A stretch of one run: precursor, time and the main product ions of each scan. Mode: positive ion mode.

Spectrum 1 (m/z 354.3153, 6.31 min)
Mid	95.0138, 119.0388, 147.0774, 209.1345, 313.2949, 332.2950, 336.2829, 349.3118
Top	331.3026, 354.3203

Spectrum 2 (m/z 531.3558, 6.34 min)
High	124.0865, 131.0650, 199.1392, 221.1343, 343.2505, 513.3427, 531.3517
Top	89.0572, 133.0880, 177.1144

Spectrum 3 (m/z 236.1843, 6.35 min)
Mid	126.0215, 176.0074, 189.9641, 190.0950, 212.9943, 229.9911
Top	86.0966, 236.1835

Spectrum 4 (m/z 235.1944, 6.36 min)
Low	125.0290
Mid	87.0994, 194.9867
Top	86.0970

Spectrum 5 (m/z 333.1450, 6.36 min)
Mid	223.2076, 306.9076, 331.2125
High	151.0938, 175.1145, 241.2710, 313.2777
Top	333.1464

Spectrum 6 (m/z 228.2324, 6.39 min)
Mid	111.1220, 112.1176, 125.0982, 125.1339, 163.1095, 169.0892, 189.1187, 205.0132, 211.0938
Top	228.2356

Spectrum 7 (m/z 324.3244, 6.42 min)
Mid	93.0691, 183.1031, 225.0745, 239.1601, 303.2818, 307.2175
Top	324.3255

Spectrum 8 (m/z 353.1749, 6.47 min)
High	97.0448, 97.0987, 117.0729, 122.0765, 261.2213, 313.2980, 332.3034, 332.3249, 353.1748
Top	331.3067

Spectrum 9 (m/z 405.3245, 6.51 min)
Mid	129.0532, 133.0924, 329.2278
High	85.0288, 103.0518, 117.0522, 127.0386, 169.0307, 169.0791
Top	145.0506

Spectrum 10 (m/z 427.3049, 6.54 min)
Mid	101.0564, 125.0324, 169.0885, 259.2448, 259.9209, 277.1034, 285.2196, 325.3333
High	427.3026
Top	324.3233

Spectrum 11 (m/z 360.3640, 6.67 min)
Mid	91.0556, 120.0665, 194.0797, 225.1051, 251.2694, 257.2487, 259.1362, 268.2985, 299.3647
Top	360.3657

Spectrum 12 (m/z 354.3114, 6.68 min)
Mid	75.0248, 121.0704, 168.0414, 301.2805, 313.2888, 333.2991, 349.3162
Top	331.3006, 332.3054, 354.3166

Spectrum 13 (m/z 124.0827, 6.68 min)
Mid	123.0803, 124.0425
Top	124.0867

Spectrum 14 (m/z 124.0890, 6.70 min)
Mid	124.0375
Top	124.0865

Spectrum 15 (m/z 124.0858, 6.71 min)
Mid	124.0345
Top	124.0849

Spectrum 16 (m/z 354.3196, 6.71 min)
Mid	117.0759, 131.0892, 176.0484, 233.1458, 297.1478, 331.2462, 332.3015
High	97.1009, 331.3055
Top	354.3168

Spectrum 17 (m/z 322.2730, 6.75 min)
Mid	116.9955, 247.2482, 311.1861
High	98.9863, 131.0743
Top	322.2704

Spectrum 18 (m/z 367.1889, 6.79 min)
Low	209.0811
Mid	112.0846, 286.0949, 308.1415
Top	367.1902

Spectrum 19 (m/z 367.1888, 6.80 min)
Mid	110.1048, 125.0620, 219.0103, 225.1517, 237.0991, 251.2060, 325.1850, 345.2093, 365.3425
Top	367.1906

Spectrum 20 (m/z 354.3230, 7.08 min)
Mid	118.0798, 147.0846, 175.1314, 177.1208, 224.1821, 294.2488, 325.8263
High	313.2949, 332.3052
Top	331.3011

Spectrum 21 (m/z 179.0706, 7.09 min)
Mid	137.0595, 162.0269, 162.0667
High	179.0719
Top	161.0580

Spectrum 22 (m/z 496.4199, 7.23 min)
Low	284.1873, 329.3015, 481.4062
Mid	133.0862, 177.1109, 283.1758, 285.2837
High	480.3962
Top	479.3947, 496.4248

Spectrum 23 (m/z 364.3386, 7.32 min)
Mid	89.0577, 99.0491, 107.0726, 133.0855, 152.1005, 259.2546, 277.0645, 348.3170
High	151.0940
Top	347.3168

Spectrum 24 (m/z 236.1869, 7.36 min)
High	168.1166
Top	86.0969, 236.1848

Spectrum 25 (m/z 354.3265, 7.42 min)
Low	145.1008, 235.0211, 241.2065
Mid	131.0912, 183.1772, 297.2953, 313.2908, 349.3064
High	332.3067
Top	331.3024

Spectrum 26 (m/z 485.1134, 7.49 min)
Low	150.0923, 373.0950
Mid	193.0835, 342.9938, 359.0320, 360.0330, 361.0257, 429.0815, 442.2807
Top	485.1104

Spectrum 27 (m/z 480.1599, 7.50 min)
Mid	342.9948, 447.0947, 465.1280
High	344.9781, 360.0401, 429.0885, 430.0874, 464.1244
Top	359.0270, 463.1279

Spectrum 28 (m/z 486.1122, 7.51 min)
Mid	145.0842, 168.0599, 225.0442, 245.2331, 324.9964, 359.0291, 429.0919, 483.3753
High	362.0294
Top	486.1125

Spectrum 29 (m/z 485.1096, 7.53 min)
Mid	89.0593, 100.0753, 191.1788, 234.1457, 256.1385, 359.0346, 362.0282, 425.3426
High	361.0255
Top	485.1113

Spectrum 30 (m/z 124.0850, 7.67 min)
Mid	123.0965, 124.0344
Top	124.0866

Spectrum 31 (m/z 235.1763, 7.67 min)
Mid	176.0621, 192.9525
Top	86.0963

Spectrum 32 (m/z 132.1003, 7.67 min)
Top	86.0988

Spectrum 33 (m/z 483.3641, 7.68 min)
High	125.0937, 327.1076, 466.3996
Top	179.1018, 189.1065, 195.1168, 239.2354, 381.2995, 481.2822, 481.3526

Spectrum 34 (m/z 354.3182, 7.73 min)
Mid	85.0462, 97.0476, 117.0712, 129.0735, 131.0868, 250.2538, 313.2959, 332.3084
High	354.3182
Top	331.3041

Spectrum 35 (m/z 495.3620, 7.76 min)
Mid	81.0351, 117.0909, 173.1511, 212.1448, 221.1304, 382.2952, 409.3486, 493.3438
High	217.0841
Top	495.3602

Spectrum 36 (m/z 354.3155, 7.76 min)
Mid	117.0741, 131.0854, 149.1013, 313.2895, 314.3030, 332.3132, 333.2980, 349.3164
Top	331.3027, 354.3169

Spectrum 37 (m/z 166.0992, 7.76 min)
Low	120.0815, 149.0694
Mid	107.0615, 124.0839
Top	166.0966

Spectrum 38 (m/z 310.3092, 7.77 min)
Mid	111.1138, 181.1284, 183.1045, 223.2078, 265.2481, 267.0971, 275.2430, 293.2841, 293.3040
Top	310.3133

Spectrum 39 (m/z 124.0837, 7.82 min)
Low	123.0836, 124.2042
Mid	124.0382
Top	124.0872

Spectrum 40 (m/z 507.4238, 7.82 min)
Mid	99.1192, 221.1312, 231.9828, 237.1794, 412.1815
High	89.0612, 177.1130, 283.1790, 357.3369
Top	133.0871

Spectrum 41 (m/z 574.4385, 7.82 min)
Low	157.1031, 220.8658, 251.0956, 388.7777
Mid	133.0891, 157.1313, 183.1359, 201.1122, 390.0067
Top	574.4362

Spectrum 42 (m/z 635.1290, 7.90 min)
Mid	89.0622, 117.0946, 133.0831, 177.1148, 188.1002, 230.1610, 245.1348, 359.2074, 525.1172
Top	635.1307

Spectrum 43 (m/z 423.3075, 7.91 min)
Mid	106.0600, 195.1011, 209.1935, 220.1133, 277.1430, 387.1307, 395.1757, 407.3608, 421.1686
Top	423.3116

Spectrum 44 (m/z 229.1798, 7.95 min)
Mid	202.1355
High	173.1522
Top	229.1770

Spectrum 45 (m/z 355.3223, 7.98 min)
Mid	87.0297, 117.0741, 132.0941, 295.2923, 313.2864, 333.3057, 353.2991
High	332.3044, 355.3185
Top	331.3002

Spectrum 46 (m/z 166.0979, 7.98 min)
Mid	120.0823, 124.0845
Top	166.0980

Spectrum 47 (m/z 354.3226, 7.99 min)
Low	314.2931, 333.3034, 350.3197
Mid	97.1058, 117.0734, 147.0799, 313.2898, 332.3059
Top	331.3011, 354.3199

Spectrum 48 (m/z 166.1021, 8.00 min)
Top	107.0093, 124.0843, 125.0834, 148.0927

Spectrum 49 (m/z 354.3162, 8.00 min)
Low	95.0129, 135.0846
Mid	99.0628, 145.1035, 147.0858, 313.2905, 349.3118
High	332.3011
Top	331.3006, 354.3182

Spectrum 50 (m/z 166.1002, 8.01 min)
Low	107.0676, 125.0795, 126.0626
Mid	124.0848
Top	166.0971

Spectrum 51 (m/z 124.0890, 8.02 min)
Low	123.0970
Mid	124.0378
Top	124.0876

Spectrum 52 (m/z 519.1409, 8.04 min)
High	91.0590, 239.0938, 300.0627, 344.9803, 359.0272, 360.0301, 415.0366, 416.0354, 503.1098
Top	299.0640

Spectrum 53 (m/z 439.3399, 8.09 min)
Mid	141.1316, 165.0914, 166.0572, 174.1227, 184.0105, 295.2251, 309.1100, 419.3174, 437.3331
Top	439.3378

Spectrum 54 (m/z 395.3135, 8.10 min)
Mid	175.1472, 185.1104, 271.8636, 283.2487, 307.2586, 329.2517, 331.8681, 353.2943, 393.3476
Top	395.3122

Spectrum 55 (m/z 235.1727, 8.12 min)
Low	134.0441
Mid	105.0069, 125.0911, 193.1315
Top	86.0955

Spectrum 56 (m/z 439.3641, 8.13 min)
High	165.1315, 183.1168, 203.1801, 231.1776, 296.1166, 338.3047
Top	95.0875, 109.1000, 421.3804, 437.3225

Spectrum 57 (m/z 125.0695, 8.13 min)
Low	125.0272
Mid	124.0352, 125.0861
Top	124.0865

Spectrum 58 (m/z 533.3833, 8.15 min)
Mid	105.0031, 131.0852, 163.1080, 175.1288, 177.1080, 190.1032, 237.1088, 442.3351
High	195.0962
Top	533.3804

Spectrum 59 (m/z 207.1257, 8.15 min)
Mid	148.0941, 166.1219, 191.0909
High	166.0929
Top	165.1141

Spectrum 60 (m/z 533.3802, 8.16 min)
Mid	164.1469, 195.0953, 251.1234, 275.1234, 275.2014, 277.1403, 294.2202, 361.2150, 496.8395
Top	533.3781

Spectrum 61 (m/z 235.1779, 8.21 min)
Low	179.1043, 194.9469, 199.1742
Mid	86.0963
Top	235.1797

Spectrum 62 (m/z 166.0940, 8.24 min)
Mid	107.0110, 120.0833, 125.0646, 126.0983, 149.0302
Top	124.0866, 166.0965

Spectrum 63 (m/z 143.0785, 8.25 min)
Mid	103.9512
Top	101.0684, 143.0799

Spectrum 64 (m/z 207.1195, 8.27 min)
Low	194.1360
Mid	148.0540, 148.0861, 149.0665, 166.0964, 189.1086
Top	165.1127

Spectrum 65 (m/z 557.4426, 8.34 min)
Low	85.1045, 115.0745, 133.0845, 139.1453, 177.1130, 225.2568, 227.1262, 333.1838, 555.2766
Top	557.4372

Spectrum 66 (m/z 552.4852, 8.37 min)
High	134.0873, 141.1596, 298.3467, 401.8926, 437.1261, 549.3569
Top	177.1100, 535.4550, 536.4598, 550.6111

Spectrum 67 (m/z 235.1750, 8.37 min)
Mid	87.0987
Top	86.0977

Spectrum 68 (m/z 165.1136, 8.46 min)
High	84.0656, 148.0827, 149.0733
Top	124.0843

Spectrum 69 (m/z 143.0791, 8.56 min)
Low	85.0381
Mid	102.0753, 121.9645, 124.0884, 127.0701
Top	101.0738

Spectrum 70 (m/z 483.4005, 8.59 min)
Mid	95.0436, 126.0669, 254.0547, 349.1739, 366.2786, 441.2950, 442.3120, 463.4532, 481.3509
Top	483.3969

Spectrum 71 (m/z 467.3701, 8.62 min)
Mid	167.0993, 190.9070, 193.1254, 279.0972, 295.2571, 338.2802, 436.2148, 440.3661, 446.4231
Top	467.3699

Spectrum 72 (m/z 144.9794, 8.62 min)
High	129.0271, 131.9588, 144.9824
Top	104.0436, 121.9663

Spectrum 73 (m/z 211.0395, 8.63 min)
Mid	152.0028, 152.0817, 170.0998, 195.0164
High	84.0398, 150.0611, 151.0037, 211.0426
Top	168.0765

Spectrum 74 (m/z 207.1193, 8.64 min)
Low	149.1198
Mid	107.0604, 142.0945, 148.0869, 164.0785, 165.7977, 167.0908
Top	165.1134, 166.0998, 207.1203

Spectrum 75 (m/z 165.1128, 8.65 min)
Mid	125.0648, 148.0685, 148.0824
Top	124.0868, 165.1117

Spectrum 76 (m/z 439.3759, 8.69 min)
Low	123.1194, 247.1982, 257.0742, 258.2238, 275.0447, 321.1513
Mid	255.1205, 437.2238, 437.3458
Top	439.3733

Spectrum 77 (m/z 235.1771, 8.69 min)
Low	87.1034, 124.0414, 192.0811, 227.8150
Mid	86.0965
Top	235.1786

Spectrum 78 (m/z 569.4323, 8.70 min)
High	111.1137, 252.2651, 281.2937, 283.2995, 295.1221, 385.2991, 566.5652, 567.5132
Top	89.0639, 411.3752

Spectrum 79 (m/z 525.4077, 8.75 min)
Low	123.0792, 266.1764, 273.1136, 282.8031, 383.1238
Mid	101.0958, 111.0886, 149.0962, 505.5020
Top	525.4087

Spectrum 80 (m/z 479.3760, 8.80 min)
Mid	277.1959, 283.1610
High	171.1318, 256.1243, 307.0987, 333.1738, 337.1587, 365.1616, 477.2938
Top	479.3727

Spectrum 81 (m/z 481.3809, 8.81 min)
Low	392.0656
Mid	87.9743, 131.1049, 132.0695, 134.0723, 167.0412, 169.0263, 271.2188, 479.3680
Top	481.3843

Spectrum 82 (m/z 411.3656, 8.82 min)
Mid	95.0885, 111.0808, 111.1167, 157.1017, 221.0399, 236.1308, 265.2555, 403.7542, 409.2283
Top	411.3658

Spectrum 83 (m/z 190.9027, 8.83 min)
Mid	176.1301
High	81.0689, 111.0516, 147.0496
Top	104.0111, 173.0299

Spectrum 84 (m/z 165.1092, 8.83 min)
High	124.0866
Top	165.1120

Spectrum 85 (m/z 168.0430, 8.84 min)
Mid	150.0956
High	150.0681, 151.0984
Top	121.0835, 125.0911, 127.0643, 152.0105, 166.1300

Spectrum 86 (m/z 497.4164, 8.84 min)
Mid	95.0555, 189.0781, 239.1092, 250.2603, 310.1779, 338.8156, 371.8221, 381.1902, 478.4618
Top	497.4170

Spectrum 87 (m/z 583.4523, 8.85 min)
Low	118.0839, 119.0795, 178.1100, 279.2742, 411.3019
Mid	101.0724, 225.2601, 411.3610, 412.3599
Top	583.4532

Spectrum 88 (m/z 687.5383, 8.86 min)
Mid	115.1084, 118.1018, 166.0910, 175.1355, 176.1342, 191.1296, 215.1313, 233.0826, 684.9722
Top	687.5380

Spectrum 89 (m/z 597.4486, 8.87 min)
Mid	97.1000, 155.1062, 305.2242, 388.2354, 411.4838, 411.6968, 466.8049, 594.4308
High	412.3687
Top	411.3611

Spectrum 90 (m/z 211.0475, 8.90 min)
Mid	152.0048, 153.0121, 193.9980, 195.0100
High	150.0675
Top	168.0770

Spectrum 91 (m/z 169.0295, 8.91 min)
Mid	76.0445
High	82.9430, 100.0787, 152.0087
Top	169.0319

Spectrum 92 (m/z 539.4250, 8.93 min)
Low	241.0496, 299.3048, 536.4761, 537.5308
Mid	169.0306, 185.8838, 195.1011, 197.0843, 283.2841
Top	539.4284

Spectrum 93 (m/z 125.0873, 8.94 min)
Top	83.0587, 85.0426

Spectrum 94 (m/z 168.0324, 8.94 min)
Low	150.0594
Mid	109.0633, 125.0804, 151.0056
High	85.0410
Top	152.0057

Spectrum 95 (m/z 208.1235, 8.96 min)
Mid	150.0630, 208.1205
High	165.1119, 168.0822
Top	166.0968

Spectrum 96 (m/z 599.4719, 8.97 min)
Low	317.1646
Mid	413.3656
High	412.3631
Top	411.3612

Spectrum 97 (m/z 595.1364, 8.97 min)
Mid	121.1023, 167.0558, 196.1077, 199.0921, 283.3083
High	133.0874, 225.2634, 255.1522, 476.0056
Top	411.3639

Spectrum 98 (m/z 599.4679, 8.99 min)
Low	213.1634, 271.2113, 413.3616
Mid	412.3654
Top	411.3611

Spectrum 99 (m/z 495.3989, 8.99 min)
Mid	124.0075, 181.1244, 218.8692, 265.1815, 269.8155, 309.8149, 357.1397, 434.2501, 489.8128
Top	495.4059

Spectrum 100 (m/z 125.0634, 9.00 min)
Top	83.0591, 107.0611, 123.0530

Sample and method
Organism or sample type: Homo sapiens
Acquired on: maXis
Preparation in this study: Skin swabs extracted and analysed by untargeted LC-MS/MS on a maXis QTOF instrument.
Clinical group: psoriasis
Material: skin swab
Data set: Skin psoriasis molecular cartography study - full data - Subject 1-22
